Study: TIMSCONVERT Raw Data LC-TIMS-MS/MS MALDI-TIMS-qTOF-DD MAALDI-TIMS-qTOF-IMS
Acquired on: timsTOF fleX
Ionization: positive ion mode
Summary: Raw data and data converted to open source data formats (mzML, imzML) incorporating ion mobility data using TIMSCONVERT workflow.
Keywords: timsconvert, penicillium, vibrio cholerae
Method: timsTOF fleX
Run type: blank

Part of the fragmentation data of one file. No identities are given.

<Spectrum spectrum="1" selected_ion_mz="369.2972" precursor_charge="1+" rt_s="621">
<mass>369.300 369.297 226.067 135.085 335.295 227.130 129.054 305.288 252.232 95.090 142.942</mass>
<y>100 40 2 2 2 2 2 1 1 1 1</y>
</Spectrum>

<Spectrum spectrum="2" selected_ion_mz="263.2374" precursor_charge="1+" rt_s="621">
<mass>263.239 95.087 263.237 147.119 245.229 127.114 203.181 105.074 97.065 245.232 109.071 109.104 154.163 159.121 95.088 121.104 105.072 95.050 108.059 119.088 133.103 149.136 165.127 122.076 221.194 95.091 111.083</mass>
<y>100 30 23 19 18 17 15 14 14 12 12 12 11 11 11 10 10 10 9 9 9 8 7 7 6 4 4</y>
</Spectrum>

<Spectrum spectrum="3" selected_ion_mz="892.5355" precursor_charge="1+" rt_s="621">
<mass>105.070 892.539 105.072 892.548 892.534 121.081 149.096 147.086 131.073 105.074 177.110 106.074 225.129 121.066 892.529 855.359 105.075 121.068 890.533 133.089 133.085 122.069 788.471 814.846 175.093 890.566 892.544 818.283</mass>
<y>100 81 76 72 55 36 33 31 30 28 28 27 27 26 25 25 24 24 24 22 21 20 20 18 17 15 15 14</y>
</Spectrum>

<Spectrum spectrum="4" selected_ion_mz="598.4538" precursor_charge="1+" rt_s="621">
<mass>598.450 598.457 105.072 163.110 467.299 598.461 103.041 134.104 583.384 411.226 272.269 516.086 283.179 504.066 581.431 385.204 583.392 469.064 313.169 598.454 371.167 157.076 103.044 308.666</mass>
<y>100 86 84 45 39 38 37 34 34 33 32 31 31 31 31 30 26 24 22 21 16 12 5 5</y>
</Spectrum>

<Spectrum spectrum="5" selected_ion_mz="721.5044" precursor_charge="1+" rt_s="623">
<mass>721.507 721.498 101.064 101.060 703.554 133.089 480.204 684.484 173.123 703.395 719.568</mass>
<y>100 58 41 36 33 31 23 21 11 11 11</y>
</Spectrum>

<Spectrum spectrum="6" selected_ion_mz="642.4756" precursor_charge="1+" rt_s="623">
<mass>642.478 642.474 103.041 103.039 103.078 219.126 103.038 642.482 625.461 103.046 329.315 111.121 429.233 147.071 429.237 125.066 429.253 99.117 545.386 117.091 587.425 625.449 626.453 127.148 133.087 265.168 625.453 285.275</mass>
<y>100 51 50 36 21 17 16 16 15 14 14 13 12 12 12 11 10 10 10 10 9 9 7 7 6 5 5 2</y>
</Spectrum>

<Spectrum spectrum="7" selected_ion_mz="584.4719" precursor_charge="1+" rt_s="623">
<mass>584.472 584.480 371.231 584.476 133.089 371.228 371.234 372.233 567.426 584.468 133.087 371.225 584.465 100.120 519.091 372.215 269.042 386.213 113.137 542.084 461.015 372.227 480.107 127.041 497.104 567.452 567.467 523.428</mass>
<y>100 84 48 42 30 23 22 21 21 21 19 19 16 16 15 14 13 13 12 11 10 10 10 10 10 10 10 9</y>
</Spectrum>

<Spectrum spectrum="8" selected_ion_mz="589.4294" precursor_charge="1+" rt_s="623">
<mass>589.434 589.430 589.426 589.438 207.105 264.173 589.422 264.171 427.310 111.048 156.995 573.400 264.168 178.134 340.868 264.166 121.066 506.072 121.080 548.220 135.083 428.311 123.117 185.085 231.137 569.366 574.415 317.127</mass>
<y>100 65 35 31 27 24 23 22 21 20 18 18 17 17 16 16 16 16 15 14 14 14 14 14 14 14 14 13</y>
</Spectrum>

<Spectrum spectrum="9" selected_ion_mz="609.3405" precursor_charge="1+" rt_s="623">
<mass>609.346 609.335 609.339 609.342 121.066 585.237 478.243 454.136 534.305</mass>
<y>100 47 30 16 7 7 6 5 3</y>
</Spectrum>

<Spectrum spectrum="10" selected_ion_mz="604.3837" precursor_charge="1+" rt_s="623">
<mass>177.129 604.387 163.078 475.238 121.068 475.231 531.299 263.170 207.103 208.098 412.734 532.305 121.062 264.168 178.136 134.090 530.291 219.142 164.081 571.313 588.364 602.403 415.232</mass>
<y>100 71 19 17 17 15 14 14 12 9 7 7 5 5 4 4 4 4 4 4 4 4 4</y>
</Spectrum>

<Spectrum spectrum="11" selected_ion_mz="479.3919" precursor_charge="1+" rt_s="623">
<mass>283.176 283.179 133.087 283.184 284.185 224.999 283.181 357.172 173.135 379.254 172.994 305.175 209.121 390.283 427.183 132.998 398.183 456.186 104.002 443.354 195.124 337.315 283.245 179.065</mass>
<y>100 43 41 38 32 32 30 24 23 22 21 20 19 19 18 16 14 14 14 9 9 9 6 4</y>
</Spectrum>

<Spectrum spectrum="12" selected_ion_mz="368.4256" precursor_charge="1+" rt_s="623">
<mass>368.429 368.426 368.423 349.181</mass>
<y>100 35 17 2</y>
</Spectrum>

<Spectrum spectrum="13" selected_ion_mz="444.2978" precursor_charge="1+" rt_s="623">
<mass>347.320 347.317 347.323 361.176 136.926 285.281 347.311 151.100 361.179 348.310 121.069 133.089 315.186 136.928 348.316 315.180 136.923 285.283 341.241 315.183 408.296 349.322 101.061 347.340 348.328 425.138 136.921 151.101</mass>
<y>100 70 47 23 22 21 20 17 11 9 9 9 9 9 9 8 8 8 8 7 7 7 7 7 7 7 7 7</y>
</Spectrum>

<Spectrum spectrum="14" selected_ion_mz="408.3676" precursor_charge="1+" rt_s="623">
<mass>195.126 195.124 368.195 153.105 210.109 391.339 141.070 367.183 99.046 133.089 107.067 369.182 367.202 151.098 368.192</mass>
<y>100 41 8 8 7 7 6 5 5 5 4 4 4 4 4</y>
</Spectrum>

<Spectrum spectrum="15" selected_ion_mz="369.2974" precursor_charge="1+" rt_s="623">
<mass>369.300 369.297 369.294 307.152 165.094</mass>
<y>100 82 63 24 16</y>
</Spectrum>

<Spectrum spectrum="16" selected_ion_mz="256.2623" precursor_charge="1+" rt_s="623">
<mass>256.264 256.266 256.261 102.090 186.187 102.093</mass>
<y>100 62 13 8 6 3</y>
</Spectrum>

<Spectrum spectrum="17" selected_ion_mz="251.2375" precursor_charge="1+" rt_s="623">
<mass>251.239 97.065 163.151 181.161 97.102 157.163 105.070 125.098 109.101 194.200 95.087 177.167 105.046 207.212 139.151 95.085 109.104 233.253 157.161 135.122 97.068 112.084 121.102 105.078 107.087 177.165</mass>
<y>100 10 6 6 5 4 4 3 3 3 3 3 3 3 3 3 2 2 2 2 2 2 2 2 1 1</y>
</Spectrum>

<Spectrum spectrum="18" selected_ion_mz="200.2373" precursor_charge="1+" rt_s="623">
<mass>200.241 200.238 116.144 116.146 116.147 114.128 116.139</mass>
<y>100 50 9 7 2 1 1</y>
</Spectrum>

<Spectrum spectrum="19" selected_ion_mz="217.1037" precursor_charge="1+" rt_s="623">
<mass>217.107 217.105 111.046 138.959 217.100 100.945 105.049 109.103 201.067 126.970</mass>
<y>100 47 32 30 21 21 20 18 10 9</y>
</Spectrum>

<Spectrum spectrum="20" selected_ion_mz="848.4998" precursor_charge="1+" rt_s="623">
<mass>105.070 133.089 149.102 105.072 221.142 751.500 133.083 252.149 101.060 105.069 848.505 163.114 133.091 747.317 831.504 832.489 105.077 793.311 825.849 846.623 518.922 717.345 792.025 133.087 848.491 590.071 848.496 105.096</mass>
<y>100 71 57 53 41 41 40 35 34 31 31 31 29 29 29 28 28 28 27 25 24 24 22 20 15 12 5 5</y>
</Spectrum>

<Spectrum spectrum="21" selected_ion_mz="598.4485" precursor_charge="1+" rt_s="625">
<mass>103.041 598.457 581.435 598.454 95.087 125.137 131.066 598.450 449.346 103.039 581.439 103.038 133.092 103.044 147.069 329.320 163.110 598.446 280.158 309.208 385.211 545.282 225.150 559.253 582.438 367.202 519.405 581.428</mass>
<y>100 89 54 53 48 37 35 34 32 32 29 29 26 26 25 25 23 22 21 20 19 19 18 17 17 15 10 10</y>
</Spectrum>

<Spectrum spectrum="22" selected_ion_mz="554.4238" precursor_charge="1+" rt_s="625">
<mass>103.041 554.428 537.403 554.431 537.400 554.424 103.042 554.420 538.411 235.122 279.143 537.407 539.413 103.078 522.431 279.185 341.186 466.333 288.901 241.251 325.175 104.043 538.404 103.039 491.402 103.047 107.087 117.094</mass>
<y>100 91 58 54 54 53 51 47 44 38 36 28 27 26 26 24 22 22 21 21 21 20 19 19 19 19 19 19</y>
</Spectrum>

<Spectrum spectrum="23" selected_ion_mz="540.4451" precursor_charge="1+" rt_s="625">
<mass>327.205 327.208 540.448 540.444 327.202 327.199 327.239 540.452 309.183 328.203 103.042 436.179 457.172 523.421 327.210 328.209 500.110 328.197 523.428 107.071 343.191 341.253 523.316 327.279 457.168 523.424 403.210 287.289</mass>
<y>100 90 45 39 30 24 22 21 18 17 15 15 14 14 13 13 13 12 11 11 10 10 9 9 9 9 8 8</y>
</Spectrum>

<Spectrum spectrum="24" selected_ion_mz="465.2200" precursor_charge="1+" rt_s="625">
<mass>449.346 103.041 449.353 253.129 253.131 449.350 103.076 449.343 147.065 449.356 329.309 103.078 121.087 171.141 253.134 341.198 113.132 323.170 285.286 103.039 403.349 365.046 465.221 207.128 147.067 241.254 337.312 406.176</mass>
<y>100 95 62 61 53 44 43 36 28 28 23 19 19 17 17 17 15 15 15 15 15 14 14 14 13 13 13 13</y>
</Spectrum>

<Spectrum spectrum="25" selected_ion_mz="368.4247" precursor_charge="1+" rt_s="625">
<mass>368.426 368.429 368.432 366.938</mass>
<y>100 63 19 1</y>
</Spectrum>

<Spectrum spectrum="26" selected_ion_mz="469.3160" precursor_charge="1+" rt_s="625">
<mass>469.321 469.314 105.072 429.161 469.317 429.165 433.368 411.172 448.175 105.074 469.310 334.147 149.026 467.279 451.332 97.070 270.163 454.341 285.185 433.273 454.345 384.175 355.189 407.262 283.179 360.315 157.899</mass>
<y>100 73 62 52 49 38 27 26 25 23 23 21 20 19 18 17 17 17 16 14 10 10 9 9 8 7 3</y>
</Spectrum>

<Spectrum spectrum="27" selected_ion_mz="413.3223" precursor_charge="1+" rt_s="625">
<mass>413.325 413.328 413.322 281.289 111.081 397.216 281.283 354.091</mass>
<y>100 96 16 9 7 6 5 2</y>
</Spectrum>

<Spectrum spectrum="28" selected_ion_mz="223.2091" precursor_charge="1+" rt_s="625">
<mass>223.208 223.205 223.210 223.213 111.081 97.066 153.132 109.067 151.150 153.128 125.096 107.089 121.102 95.050 204.180 153.130</mass>
<y>100 51 49 40 28 27 16 15 14 14 12 12 9 9 8 7</y>
</Spectrum>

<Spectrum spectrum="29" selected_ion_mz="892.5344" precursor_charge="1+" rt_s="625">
<mass>133.087 892.539 133.089 105.070 133.085 892.544 121.066 199.171 113.062 345.379 177.115 149.100 849.518 892.534 105.072 840.395 508.336 511.651 885.462 890.566 859.422 149.080</mass>
<y>100 50 49 43 40 38 35 35 35 34 33 32 25 22 21 21 14 13 13 13 12 5</y>
</Spectrum>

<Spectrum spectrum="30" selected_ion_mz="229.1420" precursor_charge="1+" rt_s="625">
<mass>229.142 229.144 188.094 170.108 211.075 112.924 214.037</mass>
<y>100 77 32 27 23 15 10</y>
</Spectrum>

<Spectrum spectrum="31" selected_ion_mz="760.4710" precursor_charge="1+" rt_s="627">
<mass>105.070 760.463 105.072 133.089 760.468 760.472 105.074 121.068 744.446 147.082 112.991 106.077 133.091 117.096 131.035 105.075 133.085 743.425 614.898 656.695 696.943 145.067 681.085 715.987 760.476 611.365 724.315 573.332</mass>
<y>100 82 43 41 38 33 26 23 22 18 17 16 16 14 14 14 14 13 13 12 12 12 12 11 11 11 11 10</y>
</Spectrum>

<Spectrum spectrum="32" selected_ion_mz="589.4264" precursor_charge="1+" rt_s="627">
<mass>589.430 589.434 589.426 573.396 442.323 345.156 317.127 427.304 549.060 430.128 506.065 564.959 383.206</mass>
<y>100 49 34 4 3 3 3 2 2 1 1 1 1</y>
</Spectrum>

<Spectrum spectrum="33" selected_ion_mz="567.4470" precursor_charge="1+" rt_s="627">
<mass>567.448 567.445 371.228 567.452 100.076 178.117 133.087 141.167 553.416 221.144 372.264 286.283 133.085 219.133 177.119 100.074 177.113 221.142 241.256 286.280 265.168 285.283 329.312 371.234 538.316 329.309 372.227 403.276</mass>
<y>100 59 51 47 47 45 42 37 33 31 31 28 28 27 25 25 24 24 24 23 23 23 22 22 22 22 20 20</y>
</Spectrum>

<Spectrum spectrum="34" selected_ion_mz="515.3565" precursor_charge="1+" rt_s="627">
<mass>515.357 515.361 515.350 349.195 422.129 450.184 455.214 497.323 435.114 499.365 421.331 392.164</mass>
<y>100 20 16 10 10 10 10 10 8 8 7 6</y>
</Spectrum>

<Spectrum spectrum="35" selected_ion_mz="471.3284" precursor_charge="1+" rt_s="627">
<mass>471.332 391.345 391.348 391.342 392.346 471.329 392.349 195.124 471.325 133.087 196.127 177.110 285.286 98.106 125.094 196.130 133.089 389.203 111.116 303.293 124.994 407.281 151.152 177.115 117.071 133.085 197.229 392.352</mass>
<y>100 88 69 53 36 34 29 26 24 22 14 12 8 8 7 7 7 7 6 6 6 6 6 6 6 6 5 5</y>
</Spectrum>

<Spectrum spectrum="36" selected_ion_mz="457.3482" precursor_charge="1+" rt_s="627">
<mass>457.347 457.354 380.187 457.351 136.924 361.167 376.152 399.199 423.256 418.200 415.242 376.146</mass>
<y>100 96 42 38 36 35 32 24 24 20 19 17</y>
</Spectrum>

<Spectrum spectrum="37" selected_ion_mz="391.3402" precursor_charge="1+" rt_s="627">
<mass>149.026 149.024 149.028 167.035 149.022 207.212 177.113 195.126 133.085 133.087 134.090 167.037 321.249 195.124 150.031 117.091 281.246 329.186 333.203 148.920 309.152</mass>
<y>100 97 33 16 15 10 9 9 9 9 8 8 8 8 7 7 6 6 6 4 4</y>
</Spectrum>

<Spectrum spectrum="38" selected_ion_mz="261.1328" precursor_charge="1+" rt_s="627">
<mass>261.133 261.131 261.136 200.932 178.898 119.087 240.060</mass>
<y>100 65 45 32 16 11 3</y>
</Spectrum>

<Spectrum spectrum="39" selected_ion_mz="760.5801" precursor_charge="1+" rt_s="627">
<mass>760.581 760.585 133.091 760.572 133.087 760.577 131.071 114.136 223.158 547.340 760.590 744.528 723.172 632.968 696.443 117.093 309.194</mass>
<y>100 93 90 66 49 49 43 42 37 35 33 32 30 27 23 14 6</y>
</Spectrum>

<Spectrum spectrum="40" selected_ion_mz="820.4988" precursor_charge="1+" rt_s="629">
<mass>105.070 105.072 121.071 133.087 133.089 820.509 105.069 820.504 803.456 134.092 148.086 105.067 122.069 106.075 106.074 259.173 700.423 804.473 818.532 700.410 101.063 177.117 820.495 727.474 804.491 820.499 805.518</mass>
<y>100 88 47 42 37 35 26 24 22 21 20 19 17 15 15 14 13 12 11 10 10 10 9 8 8 8 7</y>
</Spectrum>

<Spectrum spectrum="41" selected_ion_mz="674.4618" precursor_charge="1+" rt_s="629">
<mass>545.312 545.308 601.376 545.316 602.384 546.301 101.061 658.494 545.327 601.380 324.187 585.374 545.305 171.083 485.274 674.462 323.187 634.006 514.106 601.372 489.254 546.316 657.440 601.384 632.408 674.466 657.436 672.506</mass>
<y>100 83 29 29 26 22 22 19 18 18 15 15 15 13 13 13 12 12 12 12 11 10 10 9 9 9 8 8</y>
</Spectrum>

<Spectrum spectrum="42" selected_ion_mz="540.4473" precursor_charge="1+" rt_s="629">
<mass>523.424 540.448 524.426 133.089 133.085 329.309 525.429 327.205 177.117 285.278 197.229 221.140 117.093 113.137 523.392 285.286 479.405 328.212 265.166 391.342 327.228 99.118</mass>
<y>100 56 25 15 11 10 9 8 7 7 6 5 5 4 4 4 4 4 4 3 3 3</y>
</Spectrum>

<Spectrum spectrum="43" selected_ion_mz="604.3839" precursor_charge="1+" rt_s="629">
<mass>177.129 604.387 263.168 207.103 163.078 121.066 475.241 475.234 208.107 531.296 219.135 109.076 122.071 586.338 476.237 587.360 178.130 220.142 164.083 264.176 532.294 135.083</mass>
<y>100 91 57 51 48 26 25 24 19 16 13 11 10 9 9 9 8 8 8 7 7 7</y>
</Spectrum>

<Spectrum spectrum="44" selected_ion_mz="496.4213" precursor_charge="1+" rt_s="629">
<mass>479.398 480.398 496.421 496.428 283.179 133.085 285.286 239.147</mass>
<y>100 27 18 15 13 7 4 3</y>
</Spectrum>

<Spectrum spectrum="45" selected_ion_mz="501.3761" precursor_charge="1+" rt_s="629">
<mass>501.380 501.376 501.384 483.406 145.067 433.329 479.121 437.094 154.933 414.177 257.043 437.147 454.166 392.349 443.330 421.126 437.140 421.194 349.183 325.184 462.183</mass>
<y>100 95 19 1 1 1 1 1 1 1 1 1 1 1 1 1 1 1 1 1 1</y>
</Spectrum>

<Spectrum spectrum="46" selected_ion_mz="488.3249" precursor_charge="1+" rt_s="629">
<mass>391.345 391.342 391.348 392.349 392.355 392.346 408.376 408.366 393.354 99.118 195.126 408.373 195.128 392.361 133.087 471.332 103.076</mass>
<y>100 74 32 22 13 12 7 6 5 5 5 5 4 4 4 3 3</y>
</Spectrum>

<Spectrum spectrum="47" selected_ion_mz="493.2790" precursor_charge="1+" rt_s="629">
<mass>413.325 413.328 413.331 414.328 413.334 413.322 414.334 414.331 414.324 414.337 471.202 414.254 414.341 493.278 102.092</mass>
<y>100 47 26 20 19 17 10 7 6 5 4 4 4 4 4</y>
</Spectrum>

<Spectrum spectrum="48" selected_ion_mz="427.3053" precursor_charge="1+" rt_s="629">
<mass>427.310 427.301 151.098 117.094 347.340 375.325 102.093 325.230 347.323 215.109 367.189 385.173 385.192 131.965 347.317 130.164 356.238 369.118 371.167 387.142 393.342</mass>
<y>100 56 44 28 24 23 23 23 21 17 17 17 17 16 15 15 15 12 11 9 8</y>
</Spectrum>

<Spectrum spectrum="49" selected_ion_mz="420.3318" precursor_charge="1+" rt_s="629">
<mass>171.141 171.143 171.139 99.118 172.145 172.141 103.041 129.092 172.136 239.157 325.278 99.082 123.119 173.146 303.199 101.066 377.367 295.196 115.079 269.250 172.149 172.147</mass>
<y>100 76 43 19 12 12 12 8 7 7 7 7 6 6 6 6 6 5 5 5 4 4</y>
</Spectrum>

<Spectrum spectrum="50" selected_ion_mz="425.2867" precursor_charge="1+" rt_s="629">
<mass>425.291 425.287 141.165 367.189 142.940 367.195 385.183 337.210</mass>
<y>100 78 5 5 4 4 3 2</y>
</Spectrum>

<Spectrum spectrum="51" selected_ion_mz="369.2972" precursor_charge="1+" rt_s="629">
<mass>369.297 369.294 369.300 133.091 119.087 325.298 209.123 195.177 175.114 185.027 329.197 335.301 304.237 329.206 227.135 313.175 356.202 327.228</mass>
<y>100 73 31 22 17 15 15 14 13 13 13 13 9 8 7 7 5 4</y>
</Spectrum>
